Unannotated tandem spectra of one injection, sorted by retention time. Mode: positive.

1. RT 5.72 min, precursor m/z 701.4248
217.0860 11
229.0786 12
235.1262 19
236.1308 12
243.0819 8
250.2274 8
271.1332 9
284.1523 10
286.1521 8
299.1199 8
314.1796 11
331.1851 35
332.1852 8
333.2091 12
347.1837 8
392.2033 8
393.2233 46
394.2247 27
415.2048 100
416.2108 21
417.2094 11
699.5701 7

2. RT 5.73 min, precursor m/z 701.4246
131.0430 10
196.0457 11
197.1312 9
221.1051 9
229.0799 26
235.1285 28
236.1349 15
254.2959 10
275.1649 10
313.1767 16
331.1523 9
331.1820 39
333.1996 10
351.2043 9
379.2279 10
390.2838 10
393.2220 55
394.2368 17
415.2049 100
416.2150 33
418.1759 12
640.3717 13

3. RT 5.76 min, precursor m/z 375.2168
131.0469 8
132.9838 8
161.0089 6
189.0855 8
193.1112 8
194.0876 7
198.0518 7
220.8212 6
226.1351 7
232.1414 8
233.1169 9
233.1594 9
234.1540 19
235.1265 10
246.1514 6
249.1866 7
273.1428 8
274.2261 6
277.1872 8
331.1874 18
334.2335 7
375.2134 100

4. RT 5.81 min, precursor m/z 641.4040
133.0610 5
185.0948 6
192.0117 4
207.0983 11
217.0805 6
224.1279 4
229.0792 26
247.1318 8
248.1295 5
287.1631 16
309.2002 8
313.1729 8
315.1920 17
331.1842 16
332.1838 10
333.2022 100
334.2044 21
335.2130 6
337.1721 8
355.1826 30
356.1899 10
639.4001 8

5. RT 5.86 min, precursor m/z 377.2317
175.1117 17
179.1022 13
187.0662 10
189.0979 10
194.1269 20
213.0851 11
226.2039 11
235.1295 54
236.1346 19
250.1681 18
263.1591 25
275.1618 16
279.0742 10
288.1658 23
329.1742 19
331.1873 81
333.2120 17
358.2235 10
360.2294 15
361.2332 12
375.2142 72
377.2270 100

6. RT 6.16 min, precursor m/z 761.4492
180.1144 4
206.1239 6
219.1356 4
220.1416 4
223.1295 4
233.1484 8
235.1306 14
249.1465 4
275.1625 22
276.1627 6
293.3484 4
307.1501 10
329.2020 5
346.1615 4
348.2309 4
359.2168 15
376.2179 4
393.2240 100
394.2253 39
395.2464 8
409.2410 4
761.4495 8

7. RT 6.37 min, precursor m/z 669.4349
121.0998 7
151.0313 10
217.0823 10
227.1049 7
229.0797 38
245.1098 8
257.1124 12
269.1129 22
335.2255 7
337.2436 7
339.1894 37
340.1899 14
357.1997 100
358.2056 26
359.2163 13
361.2012 7
361.2369 11
375.2156 9
379.2429 8
381.2621 9
393.2217 8
403.2757 8

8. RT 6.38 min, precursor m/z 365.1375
117.0752 10
145.0693 9
157.1008 9
163.9038 8
195.0996 14
201.1280 9
219.1741 8
220.1033 8
221.1146 11
260.1793 8
285.0984 8
289.0960 9
294.0442 8
317.1852 8
324.7264 10
339.1798 8
349.1431 8
362.2372 12
363.1623 9
363.2129 8
363.2562 9
365.1336 100

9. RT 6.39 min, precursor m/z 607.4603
135.1211 23
155.1015 22
161.1300 16
171.0998 45
175.1488 18
189.1098 22
195.1392 30
207.0999 22
261.2161 16
277.2146 56
278.2198 23
293.2091 21
295.2275 99
296.2307 20
297.1810 100
298.1830 35
317.2602 19
331.1904 24
335.2206 49
389.2666 17
573.4501 26
589.4461 18

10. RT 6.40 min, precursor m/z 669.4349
131.0872 6
179.1433 5
181.0611 5
183.0403 5
195.1023 6
216.0706 6
217.0801 16
227.0987 5
228.1122 5
229.0803 51
230.0808 8
257.1111 16
337.1850 6
339.1900 32
340.1888 5
341.1583 5
357.2000 100
358.2037 20
359.2175 13
360.2161 8
361.2254 6
403.2449 8

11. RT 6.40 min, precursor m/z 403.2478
163.1457 9
179.0664 27
180.0796 10
207.0947 18
218.1270 9
219.0971 15
220.1073 12
235.0934 8
271.1667 30
274.1544 36
302.0776 7
315.1552 49
316.1541 12
323.2189 7
324.2101 7
336.2135 9
355.1821 7
385.2334 15
386.2406 8
401.2299 10
401.3397 7
403.2447 100

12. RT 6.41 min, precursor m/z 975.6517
211.0637 43
223.0634 17
229.0778 45
241.0734 23
247.0841 17
259.0828 21
333.1723 80
334.1733 13
339.1942 18
351.1847 100
352.1875 26
357.2004 48
367.1816 19
369.1931 39
383.1725 14
505.2849 24
517.2863 22
627.3910 13
645.3980 32
646.4116 12
663.4103 35
669.4285 18

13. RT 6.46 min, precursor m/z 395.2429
165.0884 6
194.1283 5
207.0981 8
219.1388 5
222.1544 5
223.1302 7
235.1305 23
236.1333 9
249.1444 11
250.1570 6
263.1597 5
275.1615 7
293.1298 5
295.1497 4
307.1502 24
317.2080 5
345.2430 5
359.2172 8
361.2342 31
362.2400 16
393.2222 11
395.2398 100

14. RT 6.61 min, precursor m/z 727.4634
149.1295 6
199.0728 5
267.1209 6
286.1863 6
351.1788 8
352.1530 5
357.1960 7
358.1618 6
363.1321 5
375.2081 5
380.1865 5
395.2374 11
396.2415 5
417.2204 22
419.2384 10
435.2367 6
441.3097 5
461.2416 6
466.2821 5
630.3741 5
723.4987 5
727.4590 100

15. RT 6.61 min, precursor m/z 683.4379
161.0621 8
165.0240 8
204.0090 9
218.1059 8
249.9006 8
300.1714 7
301.3000 8
352.1828 8
353.4053 8
367.3199 12
367.9992 9
371.1507 7
373.2370 9
382.1838 7
383.1571 7
397.2552 8
455.2894 7
487.2274 7
499.1392 7
553.3582 7
578.5079 7
683.4311 100

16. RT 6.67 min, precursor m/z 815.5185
165.0876 5
177.1109 5
180.0712 6
210.0278 5
235.1265 5
266.1031 6
269.1572 6
282.0726 6
287.1642 9
304.1389 5
331.1465 9
395.2495 6
417.1860 5
419.1844 5
419.2360 10
420.2417 7
422.2544 5
480.2224 5
490.1742 5
590.9473 5
813.4885 6
815.5095 100

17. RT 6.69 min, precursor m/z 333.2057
165.1285 6
166.1223 6
180.0873 6
181.0786 9
191.1000 6
205.0793 7
205.1184 17
207.0984 21
207.1332 6
227.1775 6
232.1427 28
241.9846 6
245.1533 9
246.1571 100
247.1284 6
247.1626 13
257.1479 10
263.1617 9
278.1530 8
287.1601 13
318.2133 9
331.1800 7

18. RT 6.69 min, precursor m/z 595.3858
135.0782 7
145.1026 8
157.0955 6
170.0860 10
235.1274 7
248.2007 6
267.0618 10
287.1528 8
309.2029 10
310.2158 9
312.1956 6
317.2028 8
318.0145 6
351.9990 6
361.2363 21
372.7133 6
383.2303 8
408.3307 7
435.1900 6
464.1603 6
590.7684 7
595.3799 100

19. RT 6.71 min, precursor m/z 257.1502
98.0633 3
121.1009 5
122.1026 3
123.1186 3
130.1075 3
135.1153 5
136.1166 3
157.1239 3
177.1611 5
178.1635 5
195.1777 3
196.0735 4
196.1798 4
199.0613 3
202.1650 3
210.2155 3
214.1896 5
215.1001 3
226.0033 2
239.0986 3
255.1789 3
257.1484 100

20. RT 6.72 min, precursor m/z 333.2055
123.0415 4
152.0837 6
165.0853 4
166.0940 4
191.1031 5
195.0995 6
205.1213 10
206.1248 8
207.0989 6
209.1144 4
231.1347 5
232.1422 56
233.1478 5
245.1495 6
246.1586 100
247.1292 8
247.1612 13
263.1616 7
278.1466 5
287.1613 13
331.1476 4
333.2047 23

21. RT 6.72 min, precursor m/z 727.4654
177.0130 1
179.0686 2
199.0753 1
211.1110 1
257.1484 20
258.1541 4
259.1226 1
291.2281 1
307.1406 1
312.0587 1
345.2211 1
359.2156 2
393.2186 1
395.2363 1
415.2078 1
417.2142 2
419.2399 6
491.3050 4
622.3832 1
641.3493 2
725.4637 13
727.4587 100

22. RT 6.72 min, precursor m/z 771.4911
184.0810 3
278.1057 3
301.1415 5
304.1772 3
319.1942 3
335.1921 4
350.1997 3
367.1934 3
373.2018 4
396.2397 3
405.2600 3
417.2119 5
419.2313 3
441.2023 3
455.2377 4
491.1621 3
491.3007 3
574.3640 3
600.2495 3
725.4583 3
741.3695 3
771.4860 100

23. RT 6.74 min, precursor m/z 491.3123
213.1838 3
257.1480 100
258.1505 16
259.1451 3
272.0992 2
275.1525 3
485.3434 3
491.3077 46

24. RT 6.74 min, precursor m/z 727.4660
233.1119 1
248.2135 1
257.1473 14
258.1518 2
259.1271 2
303.1424 1
332.1601 1
333.2035 1
381.2082 1
385.2287 1
417.2253 1
419.1776 2
419.2397 6
420.2357 1
441.2261 1
491.3082 3
497.2978 1
584.4680 1
723.5067 1
725.3719 2
725.4654 8
727.4597 100

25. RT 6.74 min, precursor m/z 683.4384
64.0310 1
109.1032 1
158.0876 1
189.0915 1
191.0699 1
199.0922 1
232.1424 1
286.3118 1
287.1588 1
299.1511 1
371.1617 2
449.1265 1
455.2421 1
469.3163 1
471.3277 1
488.3829 1
597.3210 2
598.3292 1
611.3275 1
679.4746 1
680.4829 2
683.4333 100

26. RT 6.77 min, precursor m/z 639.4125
109.0596 1
129.0715 1
171.0631 1
232.1447 1
271.1540 1
273.1473 2
287.1594 2
301.1369 1
304.1982 1
316.2002 1
331.1850 1
333.2018 12
333.2467 1
334.2044 2
337.2343 3
359.2194 2
375.2026 2
427.2398 1
553.2949 3
600.6009 1
603.5800 1
639.4074 100

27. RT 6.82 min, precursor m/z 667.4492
108.0911 9
162.0004 10
192.1105 10
195.1801 10
233.1139 11
239.0975 22
245.1115 12
257.1063 21
269.1063 12
273.1421 18
275.1190 15
284.1627 9
333.2051 30
335.1898 35
336.1882 16
351.1785 10
353.1995 71
355.1860 20
359.2160 100
360.2166 16
371.2119 24
439.2248 10

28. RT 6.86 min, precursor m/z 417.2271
175.0717 12
179.0643 39
206.1263 11
207.1005 14
218.1290 12
219.1014 26
221.1111 13
222.1738 11
247.1299 16
259.1328 16
263.1623 15
285.1397 14
291.1218 28
319.1515 15
331.1483 100
333.1621 14
337.2336 30
338.2365 16
371.1807 38
375.2113 24
385.2351 49
417.2262 45

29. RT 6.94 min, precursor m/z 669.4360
173.0505 8
185.0926 7
187.0691 7
211.0607 11
217.0782 7
229.0785 29
233.1154 9
257.1022 10
279.1542 8
327.1556 7
333.1994 30
334.2082 10
335.1869 12
337.2360 16
341.2099 16
353.1961 25
357.2032 16
357.2450 17
359.2173 100
360.2147 11
363.2469 13
389.2353 8

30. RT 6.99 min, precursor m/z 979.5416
211.0629 45
229.0763 80
247.0861 16
257.1127 25
275.1136 14
295.1288 15
335.1868 78
336.1973 14
342.2179 17
353.1987 62
359.2173 32
371.2123 16
373.2021 19
383.1677 17
384.1703 19
507.2930 26
508.3047 15
631.4594 14
667.4449 100
668.4486 24
673.4551 15
979.5325 57

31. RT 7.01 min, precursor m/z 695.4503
125.0232 8
193.1530 10
215.0976 9
229.0805 19
252.0542 9
271.3075 10
289.1638 10
337.2364 10
341.2025 19
347.1697 9
359.2180 15
377.2317 14
381.2536 10
383.2274 12
419.2524 9
421.2541 9
485.2833 9
489.2417 13
594.3988 9
693.4739 100
693.6882 9
695.4589 17

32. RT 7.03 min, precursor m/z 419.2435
117.0710 36
141.0723 35
175.0329 31
179.0686 100
219.0968 37
221.1084 54
235.1363 36
239.0858 40
247.1332 32
248.1386 34
251.0907 61
251.1736 35
252.0826 34
263.1627 72
277.1692 48
287.1601 43
291.1218 68
331.1482 85
371.1692 48
375.2204 79
385.2355 63
386.2411 83

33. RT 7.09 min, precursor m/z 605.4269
159.0775 7
161.1299 8
166.9571 6
197.0193 6
211.0675 6
215.0912 7
229.0708 6
234.1144 6
239.2339 6
271.3061 6
289.0886 7
311.0994 6
313.2833 6
314.1822 6
319.2295 11
333.0454 6
345.1506 8
353.2069 8
367.2198 6
492.3093 10
560.3266 7
605.4193 100

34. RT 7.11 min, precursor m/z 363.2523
113.0998 3
122.1068 3
135.1128 4
149.0901 3
163.1166 6
169.1019 3
173.1390 5
205.0758 3
205.1185 3
212.7623 3
235.1233 3
280.1936 3
286.3070 4
317.2146 4
319.2291 3
323.1972 4
324.1825 3
332.2683 3
343.2249 3
360.2278 3
361.2321 10
363.2491 100

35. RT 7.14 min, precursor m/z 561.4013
123.0060 8
137.0540 7
148.0739 8
191.0748 8
223.0925 7
226.9438 7
229.0739 5
229.1108 7
231.0913 7
270.3097 14
285.1129 8
333.1838 7
347.1506 7
369.8834 7
449.1913 5
450.1885 8
481.0695 7
482.1265 9
536.1285 7
559.3921 8
561.3976 100

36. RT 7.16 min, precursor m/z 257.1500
109.1012 10
109.1303 8
111.0830 8
114.0413 8
121.1018 12
137.1356 11
139.1074 8
145.1219 9
159.1203 8
166.1328 8
173.0869 8
173.1376 9
196.1711 8
197.1871 9
198.1217 10
199.0613 10
211.0937 8
215.1901 9
223.1612 8
239.1020 10
255.1727 8
257.1487 100

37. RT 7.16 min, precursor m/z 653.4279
172.9717 8
275.2190 7
302.0705 9
315.1895 7
315.2418 8
316.2037 7
337.2347 16
341.2022 8
343.2272 7
359.2256 9
363.1885 8
364.2817 7
419.0096 8
443.1779 8
453.1594 9
553.2918 7
586.1870 7
611.3452 6
650.4553 13
651.3123 6
651.7899 7
653.4210 100

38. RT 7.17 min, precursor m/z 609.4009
113.0572 27
133.0274 27
145.0188 39
158.1151 44
159.0902 29
231.1155 34
232.0848 33
243.9424 33
270.3120 100
271.3151 29
297.2539 34
309.2000 39
406.9407 30
448.2622 31
457.1107 33
467.2780 24
547.3668 30
569.2858 36
606.4163 47
606.5271 33
607.2562 58
607.9003 35

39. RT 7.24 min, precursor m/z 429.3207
119.0474 9
151.0751 10
165.0545 8
173.0921 8
177.0157 10
181.0824 7
195.1021 8
205.1193 7
226.9534 13
233.1198 11
235.1512 8
267.0750 8
273.1263 7
293.1333 8
305.1188 11
311.6968 11
323.2501 8
351.2596 11
393.2700 10
426.2568 8
427.3044 8
429.3180 100

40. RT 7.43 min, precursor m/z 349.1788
121.1060 11
123.0412 8
135.0573 8
135.0781 8
173.1346 8
183.1072 13
188.1072 8
191.1359 9
205.1199 8
217.1540 9
218.1611 9
221.1127 17
259.1652 9
260.1851 9
289.2239 8
296.7184 8
298.9786 8
301.1722 9
316.1608 8
347.1605 9
347.2515 16
349.1740 100

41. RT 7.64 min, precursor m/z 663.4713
200.1387 31
260.0864 28
263.1285 26
317.2095 49
318.2213 42
336.2285 34
338.2387 45
339.1873 53
345.2370 100
346.2441 86
347.2143 26
348.2646 28
352.2390 28
361.2535 28
362.1051 28
370.2433 29
393.1523 29
515.9038 29
607.8916 26
620.1620 28
623.9993 33
659.8851 27

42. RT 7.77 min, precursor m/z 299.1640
87.9888 12
91.0621 12
99.0889 12
109.1003 19
125.0965 25
130.0234 12
131.0848 17
135.1183 19
137.0983 14
143.1053 12
153.1247 27
171.1358 17
181.1227 20
205.1913 16
212.1071 12
213.1228 12
215.1745 18
233.1895 32
251.1997 100
252.2010 28
265.1595 13
297.2343 12

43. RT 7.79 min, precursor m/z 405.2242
104.9607 4
105.0688 6
165.1187 6
168.0394 5
176.1063 8
182.1099 6
235.1310 18
236.1316 6
275.1974 6
303.2288 9
319.2238 7
321.2553 5
325.1284 4
333.1116 4
336.8491 6
337.2351 100
338.2375 28
359.2146 25
360.2207 14
361.2222 8
362.2692 8
403.2367 6

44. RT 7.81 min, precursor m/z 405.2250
142.9603 7
173.1107 7
190.1689 7
203.1542 6
235.1296 75
236.1324 9
251.1166 7
263.1575 6
264.1335 8
286.3413 7
292.1702 7
293.2134 7
300.1680 7
303.2344 6
320.2589 8
333.0753 7
337.2343 100
337.2949 10
338.2404 20
345.2661 7
359.2163 44
403.2932 7

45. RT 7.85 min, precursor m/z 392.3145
105.0727 9
107.0878 12
110.0345 15
138.0859 9
154.9800 9
155.1138 12
189.0997 9
221.1703 12
223.1302 72
224.1315 15
233.1725 9
250.1783 26
261.1643 11
262.1764 81
263.1791 31
279.1577 10
289.1736 9
295.1166 9
319.1588 11
327.2092 10
374.2993 16
392.3134 100

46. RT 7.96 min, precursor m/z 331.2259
91.0545 8
93.0711 7
109.0701 8
127.0722 8
140.1165 7
158.1053 7
190.0974 7
193.1888 7
199.1676 7
208.1087 7
217.1977 13
218.2028 7
227.1690 8
235.2073 19
236.2025 13
255.1729 8
267.1619 8
275.2358 7
303.1861 7
310.7070 7
329.2423 7
331.2229 100

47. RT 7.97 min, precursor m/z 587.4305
217.0636 7
229.2121 9
247.2301 8
269.1447 7
273.1772 10
303.1830 8
315.1891 8
337.2344 17
338.2334 17
352.1939 6
359.2179 100
360.2232 25
362.2526 6
362.2918 13
364.4303 8
371.7944 8
372.2609 6
372.3185 7
380.3058 12
380.8016 7
441.3032 8
476.3867 7

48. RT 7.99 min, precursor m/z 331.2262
109.0970 7
124.1211 7
129.0722 8
151.1535 7
159.1078 7
191.1800 7
193.2053 10
194.0999 8
199.1400 8
217.1932 13
235.2047 11
236.2176 8
253.1357 10
262.1185 7
263.1313 9
267.1671 10
281.2492 7
285.1735 10
287.3151 10
305.2162 7
326.2055 7
331.2248 100

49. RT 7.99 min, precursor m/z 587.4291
97.0646 11
196.0708 8
207.0944 9
230.2208 9
235.1312 8
251.1226 8
268.1789 8
285.1726 13
321.2601 8
337.2312 53
339.2365 9
359.2156 100
360.2175 16
362.2940 16
362.3811 8
369.1642 9
371.2938 12
380.3041 23
380.8072 8
381.3168 8
526.3895 9
584.3334 8

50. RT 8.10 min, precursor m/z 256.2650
95.0573 3
102.0910 2
109.0637 3
121.1017 3
122.0564 2
123.1163 3
131.0832 3
137.0865 3
143.0833 3
154.9922 2
166.1686 3
171.1155 2
181.0742 3
188.9819 3
190.0065 3
219.2150 3
233.0502 2
235.1663 3
238.2560 3
245.1312 3
254.2481 2
256.2616 100

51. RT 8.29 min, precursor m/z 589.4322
166.1354 8
243.1381 7
257.1478 10
299.0274 10
299.1973 8
305.1770 10
307.2449 5
313.1851 10
385.2518 9
399.2130 10
403.7713 9
440.1957 8
505.3342 8
550.0759 7
586.8187 8
589.4286 100

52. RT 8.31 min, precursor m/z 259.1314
135.0066 45
136.1166 55
141.0579 52
167.1502 60
178.9878 47
180.9834 52
188.9806 42
190.9846 100
207.1879 65
217.0663 42
220.0824 54
221.0756 49
227.1208 59
237.2251 48
238.9479 44
240.2603 51
241.1466 73
257.1458 51
257.1988 47
257.2591 93
257.3029 48
259.1320 96

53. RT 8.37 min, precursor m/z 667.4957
93.0729 7
221.1553 6
242.9330 6
304.0661 6
338.2415 6
343.2233 7
344.7072 6
345.2383 100
346.2404 34
347.2097 6
347.2514 12
351.2490 6
354.3181 6
383.0240 6
387.2567 10
409.2282 6
430.2757 7
485.2735 7
487.4506 6
608.3958 6
647.2902 6
664.3853 6

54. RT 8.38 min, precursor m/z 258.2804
140.1185 7
140.9207 7
148.1173 8
158.1249 8
162.0863 9
164.1529 8
165.1617 7
169.0311 8
179.1483 11
182.9058 6
185.1273 18
189.0091 7
193.9693 8
207.1676 9
211.0645 7
227.1565 7
239.1445 7
243.0477 7
255.9583 9
256.1270 9
256.2606 37
258.2793 100

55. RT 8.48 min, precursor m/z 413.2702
146.0728 46
151.0853 49
206.1206 42
214.1275 44
247.1276 60
260.9371 49
262.9214 57
284.1391 42
284.1793 49
286.1862 70
309.3399 57
325.1852 62
325.7957 45
327.1861 100
329.2030 42
345.2424 49
346.2505 45
355.2630 47
369.2711 45
374.2291 47
410.3911 44
410.7598 45

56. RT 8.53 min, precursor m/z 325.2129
105.0685 10
109.1034 6
121.0954 5
135.1124 4
147.1163 5
149.1312 6
151.1089 11
153.0911 4
161.1323 6
167.1067 4
199.1403 5
217.1414 7
231.2140 9
241.1953 7
259.2063 6
260.2040 4
277.2159 100
278.2193 13
279.2216 5
299.1825 4
323.2562 11
325.2105 49

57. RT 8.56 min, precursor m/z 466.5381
243.9441 6
257.1859 6
297.1474 7
450.3334 6
463.2886 8
464.4565 7
466.5340 100

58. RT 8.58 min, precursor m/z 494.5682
159.1177 7
162.1473 7
193.1222 5
220.9305 5
226.9517 9
251.1792 6
268.1266 6
283.1670 6
288.9210 9
331.1829 5
346.1685 5
363.2491 6
387.2542 6
391.2452 4
393.3057 16
394.2966 6
479.3988 6
485.5367 8
490.6594 5
492.4642 5
494.5672 100

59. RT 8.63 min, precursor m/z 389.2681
175.1104 16
179.0702 11
181.0797 16
219.1011 25
220.1445 20
247.0952 13
261.1477 25
262.1908 32
263.1619 27
264.1660 19
279.1902 16
291.1948 23
299.1544 18
302.1788 13
302.2234 24
303.1908 91
304.1951 22
334.2126 17
343.2279 38
371.2542 26
372.2545 11
389.2639 100

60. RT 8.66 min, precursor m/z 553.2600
162.0231 7
205.1045 8
211.0705 6
221.1465 7
265.1010 6
305.2473 5
347.2505 5
352.9034 7
370.1857 5
419.1778 11
420.2081 5
421.0572 6
421.2001 7
452.2530 6
505.2600 6
551.3809 5
553.2556 100

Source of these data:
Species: Cyanobacteria
Acquired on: maXis
Preparation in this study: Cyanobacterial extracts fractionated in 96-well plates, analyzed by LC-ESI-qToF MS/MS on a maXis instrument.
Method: LC-ESI-qToF MS/MS, maXis
Project: Cyanobacteria
Repository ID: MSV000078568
